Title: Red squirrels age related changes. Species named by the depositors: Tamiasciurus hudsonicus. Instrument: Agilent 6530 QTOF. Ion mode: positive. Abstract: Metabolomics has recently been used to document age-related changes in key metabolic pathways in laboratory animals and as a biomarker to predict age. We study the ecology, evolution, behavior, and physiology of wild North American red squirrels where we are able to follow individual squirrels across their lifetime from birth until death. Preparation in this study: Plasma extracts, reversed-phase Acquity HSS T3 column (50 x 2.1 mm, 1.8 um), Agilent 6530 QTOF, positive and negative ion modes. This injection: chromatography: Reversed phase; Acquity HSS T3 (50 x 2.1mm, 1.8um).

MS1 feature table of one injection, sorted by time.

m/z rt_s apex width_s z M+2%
345.280 1397 1.5e4 3 1 -
455.350 1397 6.1e3 6 1 -
407.753 1397 5.9e3 3 - -
494.222 1397 3.0e3 6 - -
585.271 1398 2.0e4 4 1 -
607.254 1398 1.4e4 4 1 13
645.293 1398 9.0e3 4 1 -
605.238 1398 7.6e3 4 1 -
478.337 1398 3.9e3 4 - -
495.212 1398 3.2e3 6 - -
750.601 1398 1.6e4 3 1 -
675.675 1398 8.6e3 2 - -
613.269 1398 5.1e3 4 - -
641.215 1398 3.7e3 4 - -
667.275 1398 3.5e3 4 - -
394.271 1398 3.1e3 3 - -
838.556 1399 1.2e4 10 1 -
836.543 1399 1.0e4 7 1 -
430.758 1399 9.9e3 6 2 -
815.567 1399 6.3e3 14 - -
860.549 1399 6.1e3 6 1 -
408.245 1399 5.1e3 3 - -
580.445 1399 4.6e3 4 - -
501.390 1399 3.3e3 13 1 -
603.495 1399 4.9e3 9 - -
547.431 1399 4.8e3 13 1 -
349.243 1399 3.4e3 3 - -
893.489 1399 3.3e3 7 1 -
762.511 1399 3.0e3 7 1 -
880.543 1400 3.8e3 4 1 -
582.402 1400 3.4e3 5 2 -
645.500 1400 3.3e3 4 - -
418.758 1400 1.8e4 12 2 -
927.740 1400 4.1e3 10 - -
878.515 1400 3.1e3 4 1 -
877.726 1401 1.5e4 10 - -
905.757 1401 9.4e3 10 - -
903.742 1401 4.4e3 10 1 -
574.451 1401 4.0e3 7 - -
932.771 1401 3.6e3 10 - -
612.438 1401 3.5e3 3 - -
929.751 1401 3.2e3 3 1 -
367.262 1401 2.1e4 3 1 -
590.454 1401 1.2e4 4 - -
345.279 1401 9.7e3 3 - -
794.535 1401 4.7e3 5 1 -
167.015 1401 4.1e3 6 - -
708.467 1401 3.5e3 3 2 -
437.355 1401 3.5e3 4 - -
478.334 1401 3.4e3 7 - -
343.261 1402 1.3e4 2 1 -
180.117 1402 9.2e3 3 - -
527.408 1402 5.9e3 16 1 -
420.759 1402 3.5e3 10 2 -
606.452 1402 3.2e3 3 - -
664.937 1402 4.5e3 4 2 -
686.454 1402 4.5e3 3 2 -
459.348 1402 4.0e3 4 1 -
429.245 1402 3.3e3 13 - -
419.764 1403 1.3e4 9 2 -
431.765 1403 7.7e3 10 2 -
817.578 1403 7.6e3 5 - -
620.911 1403 7.7e3 4 - -
642.425 1403 7.6e3 4 2 -
391.787 1403 4.0e3 4 - -
390.781 1403 3.2e3 5 - -
617.931 1403 3.0e3 4 - -
758.570 1404 1.2e4 4 1 -
271.263 1404 1.0e4 3 1 -
695.508 1404 8.2e3 4 1 21
598.899 1404 8.1e3 3 - -
356.241 1404 6.2e3 4 2 -
196.135 1404 5.4e3 4 2 -
310.750 1404 4.5e3 3 2 -
293.245 1404 4.4e3 3 - -
290.738 1404 4.3e3 3 - -
551.459 1404 3.0e3 13 - -
453.335 1404 2.1e4 5 1 -
816.575 1404 1.3e4 7 - -
758.567 1404 1.2e4 4 1 -
576.390 1404 1.1e4 3 2 -
155.111 1404 1.1e4 4 2 -
419.267 1404 8.5e3 3 - -
573.902 1404 3.8e3 4 - -
595.917 1404 3.1e3 4 - -
772.550 1405 7.7e3 8 1 -
719.567 1405 1.1e4 4 1 -
554.373 1405 1.1e4 3 2 -
788.577 1405 5.6e3 6 1 -
551.891 1405 4.0e3 3 - -
856.572 1406 8.4e3 4 1 36
532.859 1406 7.3e3 3 2 -
836.554 1406 6.1e3 4 - -
529.879 1406 5.4e3 3 2 -
997.700 1406 4.8e3 4 1 -
810.572 1406 3.4e3 9 - -
782.569 1406 2.2e4 15 1 -
510.346 1406 1.4e4 3 2 -
589.445 1406 6.7e3 9 1 -
834.590 1406 6.3e3 3 1 -
953.682 1406 5.8e3 3 1 -
507.864 1406 3.9e3 3 2 -
611.427 1406 3.5e3 5 1 -
573.450 1407 1.3e4 9 1 -
488.334 1407 1.1e4 3 2 -
603.480 1407 6.8e3 3 1 -
746.516 1407 4.9e3 7 1 27
464.371 1407 4.5e3 4 - -
828.571 1407 3.7e3 5 - -
647.506 1407 3.0e3 9 1 -
466.321 1407 7.4e3 3 2 -
849.584 1407 6.2e3 8 - -
849.684 1407 5.2e3 6 - -
579.465 1407 4.1e3 4 - -
865.625 1408 6.4e3 3 1 -
427.749 1408 4.9e3 10 2 -
444.306 1408 4.2e3 3 - -
853.717 1408 3.6e3 7 - -
878.513 1408 3.4e3 6 - -
904.737 1408 3.4e3 6 - -
875.767 1408 3.2e3 6 - -
653.474 1408 6.2e3 14 1 -
760.585 1408 6.0e3 4 1 -
661.530 1409 1.5e4 4 1 -
777.573 1409 5.6e3 4 - -
691.536 1409 4.4e3 3 - -
431.362 1409 3.1e3 3 - -
168.117 1410 1.8e4 3 2 -
316.253 1410 7.4e3 3 2 -
722.517 1410 5.3e3 12 1 -
733.546 1410 5.0e3 4 1 28
319.259 1410 4.2e3 3 - -
764.544 1410 3.2e3 11 - -
188.630 1410 1.5e4 3 2 -
816.580 1410 1.1e4 5 - -
812.588 1410 4.8e3 9 1 -
301.142 1410 3.9e3 13 - -
393.298 1410 3.5e3 11 - -
808.586 1411 1.7e4 15 1 -
699.544 1411 6.1e3 6 1 -
689.526 1411 3.8e3 6 1 -
772.544 1411 3.1e3 3 - -
766.564 1411 3.0e3 11 1 -
882.594 1411 1.0e4 4 - -
369.276 1411 9.7e3 3 - -
748.530 1411 8.6e3 5 1 -
347.295 1411 7.0e3 3 - -
860.608 1411 6.5e3 6 1 -
831.575 1411 4.6e3 12 - -
457.365 1411 4.4e3 4 1 -
593.474 1411 4.0e3 7 1 -
464.375 1411 3.1e3 10 - -
559.469 1411 3.0e3 14 - -
629.474 1412 1.3e4 5 1 23
807.572 1412 7.0e3 22 - -
645.490 1412 4.0e3 5 - -
279.232 1412 4.0e3 10 - -
882.745 1412 3.6e3 13 - -
601.481 1412 1.1e4 11 1 -
577.484 1412 8.1e3 10 1 -
615.452 1412 6.5e3 10 1 -
787.602 1412 3.7e3 5 - -
603.500 1412 3.1e3 10 - -
905.757 1413 1.7e4 13 1 -
903.746 1413 7.6e3 13 1 -
553.427 1413 5.4e3 10 - -
853.723 1413 5.4e3 12 1 -
891.710 1413 3.8e3 13 1 -
677.482 1413 3.5e3 7 - -
557.446 1413 3.5e3 4 - -
934.767 1413 3.1e3 13 - -
818.591 1413 1.8e4 4 1 -
907.770 1413 1.2e4 13 1 -
840.575 1413 1.2e4 5 1 -
901.733 1413 9.6e3 9 1 -
931.772 1413 8.5e3 14 1 62
927.744 1413 4.9e3 14 1 -
633.379 1413 3.4e3 3 - -
173.962 1414 8.5e3 51 - -
849.651 1414 8.0e3 4 - -
568.431 1414 5.7e3 7 - -
917.721 1414 4.5e3 14 1 -
929.756 1414 4.3e3 14 - -
625.378 1414 3.1e3 2 2 -
99.969 1414 1.8e4 41 - -
566.454 1414 8.8e3 3 1 -
900.789 1414 3.1e3 7 - -
687.547 1415 1.0e4 5 1 -
717.555 1415 8.4e3 4 1 -
830.572 1415 6.3e3 13 - -
709.527 1415 4.0e3 5 - -
856.582 1415 3.7e3 7 1 52
569.432 1415 3.6e3 7 1 -
421.280 1415 1.4e4 4 - -
834.593 1415 7.0e3 13 1 -
421.767 1415 6.8e3 5 - -
679.492 1415 5.9e3 5 - -
579.450 1415 4.4e3 5 - -
739.532 1415 3.5e3 4 1 31
892.560 1415 3.4e3 3 1 -
832.584 1416 1.4e4 11 - -
805.581 1416 7.4e3 4 - -
897.521 1416 7.3e3 4 1 30
882.546 1416 5.6e3 3 1 55
421.771 1416 5.3e3 4 - -
506.362 1416 3.9e3 3 - -
904.522 1416 3.3e3 4 1 -
886.549 1416 3.0e3 3 1 -
461.363 1416 4.6e3 4 - -
445.369 1417 1.7e4 3 1 10
810.601 1417 1.4e4 12 1 -
874.784 1417 5.9e3 9 - -
723.511 1417 5.5e3 4 1 -
679.496 1417 5.4e3 3 1 -
875.636 1417 5.0e3 3 - -
506.367 1417 4.0e3 7 - -
875.777 1417 3.6e3 6 1 -
774.564 1417 3.5e3 5 1 -
592.473 1417 1.5e4 3 1 13
833.587 1417 8.1e3 11 - -
615.483 1417 6.8e3 4 - -
614.454 1417 5.1e3 4 - -
188.979 1417 3.1e3 40 - -
595.437 1417 3.1e3 6 - -
872.763 1418 6.0e3 9 1 -
842.590 1418 5.6e3 8 - -
444.774 1418 4.2e3 6 2 -
864.575 1418 5.8e3 9 - -
185.988 1418 3.5e3 40 - -
432.774 1419 9.0e3 9 2 -
386.750 1420 1.3e4 4 2 -
770.488 1420 1.3e4 4 1 -
694.518 1420 1.2e4 3 2 -
366.237 1420 9.8e3 4 2 -
387.749 1420 6.9e3 4 2 -
759.505 1420 5.4e3 3 - -
367.235 1420 4.6e3 3 2 -
755.487 1420 4.0e3 5 - -
766.534 1420 4.0e3 3 - -
385.748 1420 3.8e3 4 2 -
383.246 1420 3.4e3 4 2 -
365.240 1420 3.3e3 4 2 -
777.486 1420 3.1e3 3 - -
703.503 1420 5.2e3 3 2 -
765.516 1420 4.5e3 4 - -
755.495 1420 4.1e3 5 - -
774.527 1421 3.3e3 2 1 49
858.598 1421 3.0e3 7 - -
752.524 1421 4.4e3 4 1 -
750.528 1422 4.0e3 6 - -
630.463 1422 3.8e3 4 - -
873.764 1422 3.0e3 3 - -
905.758 1423 1.5e4 5 1 -
907.771 1423 1.3e4 4 1 33
679.503 1423 1.1e4 4 - -
901.732 1423 1.0e4 4 1 -
903.747 1423 7.6e3 4 - -
874.775 1423 5.6e3 4 - -
608.467 1423 5.6e3 3 1 -
830.597 1423 4.8e3 9 - -
728.522 1423 4.8e3 8 - -
927.745 1423 4.6e3 4 1 -
891.709 1423 4.4e3 5 1 58
844.594 1423 4.0e3 7 - -
631.482 1423 3.2e3 5 1 -
823.565 1423 3.1e3 8 - -
882.754 1423 3.1e3 4 - -
852.610 1423 2.2e4 4 - -
678.514 1423 1.2e4 3 - -
601.484 1423 8.1e3 4 1 -
700.492 1423 6.3e3 3 - -
433.780 1423 6.0e3 4 2 -
812.611 1423 4.8e3 6 1 -
205.987 1423 3.3e3 40 - -
647.488 1423 3.3e3 4 1 -
923.532 1423 3.0e3 5 1 -
874.594 1424 1.7e4 5 1 -
800.574 1424 4.0e3 6 - -
875.596 1424 8.2e3 6 - -
781.506 1425 4.3e3 5 1 -
791.529 1425 5.2e3 6 1 -
783.535 1425 3.7e3 5 - -
739.517 1425 3.2e3 4 - -
783.043 1425 3.0e3 4 - -
720.531 1426 2.4e4 3 2 -
796.490 1426 1.7e4 2 1 -
380.243 1426 1.6e4 4 2 -
729.519 1426 9.0e3 4 2 -
726.542 1426 8.2e3 4 1 -
378.244 1426 7.9e3 4 2 -
375.742 1426 6.3e3 4 2 -
726.017 1426 3.0e3 4 - -
798.550 1427 6.4e3 4 1 69
820.551 1427 4.0e3 4 - -
450.789 1427 4.7e3 4 2 -
862.626 1428 2.4e4 4 1 -
864.611 1428 6.7e3 3 - -
774.564 1428 1.9e4 4 - -
743.573 1428 4.9e3 6 1 -
722.583 1428 4.5e3 3 - -
167.011 1429 5.2e3 39 - -
798.561 1429 5.1e3 4 - -
581.456 1429 1.7e4 4 1 -
591.499 1429 5.1e3 3 1 -
559.472 1429 3.5e3 11 - -
599.457 1429 3.5e3 3 - -
807.555 1429 3.2e3 16 - -
704.529 1430 1.8e4 3 1 13
679.500 1430 7.1e3 5 1 -
673.564 1430 4.4e3 4 - -
874.779 1430 3.9e3 7 - -
872.768 1430 3.5e3 4 - -
214.988 1430 3.4e3 50 - -
677.560 1430 1.7e4 3 1 -
738.549 1430 1.1e4 4 1 19
699.542 1430 8.1e3 4 1 -
140.995 1431 1.6e4 40 - -
778.539 1432 1.5e4 6 1 -
800.526 1432 1.3e4 4 1 -
784.492 1432 8.7e3 3 1 -
373.243 1432 5.0e3 4 2 -
394.756 1432 3.5e3 4 2 -
708.533 1432 3.3e3 4 - -
143.030 1432 3.1e3 53 - -
741.553 1432 9.1e3 4 - -
393.757 1432 6.1e3 4 2 -
379.258 1432 3.4e3 3 - -
719.570 1433 1.7e4 4 1 -
876.607 1433 4.7e3 8 - -
773.525 1433 4.0e3 4 - -
749.557 1433 1.7e4 4 1 -
742.542 1433 4.7e3 8 - -
794.537 1433 3.7e3 3 1 -
383.264 1434 4.3e3 5 2 -
836.606 1434 3.6e3 12 1 44
859.638 1434 5.7e3 4 1 30
773.552 1434 3.8e3 4 - -
916.741 1434 3.5e3 2 - -
826.582 1435 1.7e4 4 - -
805.556 1435 1.6e4 11 - -
189.638 1435 1.2e4 4 2 -
812.612 1435 6.1e3 10 1 -
169.123 1435 4.3e3 4 - -
397.248 1435 3.0e3 5 - -
396.747 1435 5.8e3 5 2 -
617.509 1435 5.7e3 5 - -
425.341 1435 4.6e3 4 - -
751.552 1435 4.2e3 9 - -
673.582 1436 6.3e3 11 - -
569.391 1436 5.5e3 3 - -
800.573 1436 3.5e3 4 1 -
553.393 1437 2.2e4 4 1 -
450.302 1437 4.6e3 4 - -
531.410 1437 3.9e3 5 - -
384.747 1437 1.7e4 4 2 -
453.336 1437 8.1e3 8 1 -
563.233 1437 7.1e3 4 1 -
820.518 1437 3.7e3 2 - -
532.464 1437 3.6e3 3 1 -
113.976 1438 4.9e3 39 - -
810.486 1438 4.8e3 3 - -
98.962 1438 3.6e3 39 - -
826.547 1438 1.3e4 4 - -
700.573 1438 1.1e4 4 - -
169.984 1438 6.7e3 40 - -
655.492 1438 5.7e3 15 1 -
682.538 1438 5.2e3 3 - -
683.550 1438 3.1e3 4 - -
143.027 1438 3.0e3 5 - -
101.965 1439 7.4e3 40 - -
903.745 1439 8.4e3 8 - -
849.692 1439 7.4e3 6 1 38
176.953 1439 4.5e3 39 - -
927.744 1439 4.4e3 8 1 -
436.343 1439 4.0e3 15 - -
883.730 1439 3.5e3 11 - -
899.715 1439 3.1e3 8 - -
145.954 1440 2.2e4 40 - -
905.757 1440 2.1e4 8 1 -
907.770 1440 1.9e4 8 1 27
901.731 1440 1.1e4 15 1 -
127.957 1440 1.1e4 40 - -
681.509 1440 9.8e3 6 - -
737.557 1440 8.0e3 5 - -
159.982 1440 6.9e3 40 - -
929.759 1440 6.0e3 8 1 -
891.715 1440 4.5e3 15 1 60
917.723 1440 4.3e3 15 1 -
853.716 1440 3.7e3 7 - -
147.953 1440 3.3e3 39 - -
74.097 1440 3.1e3 15 - -
931.772 1440 9.5e3 15 1 57
174.958 1440 7.9e3 17 - -
182.969 1440 6.7e3 33 - -
138.972 1440 4.2e3 49 - -
872.763 1440 3.8e3 16 - -
883.719 1440 3.3e3 6 - -
808.564 1440 3.3e3 5 1 -
186.981 1441 2.0e4 40 - -
141.960 1441 1.2e4 49 - -
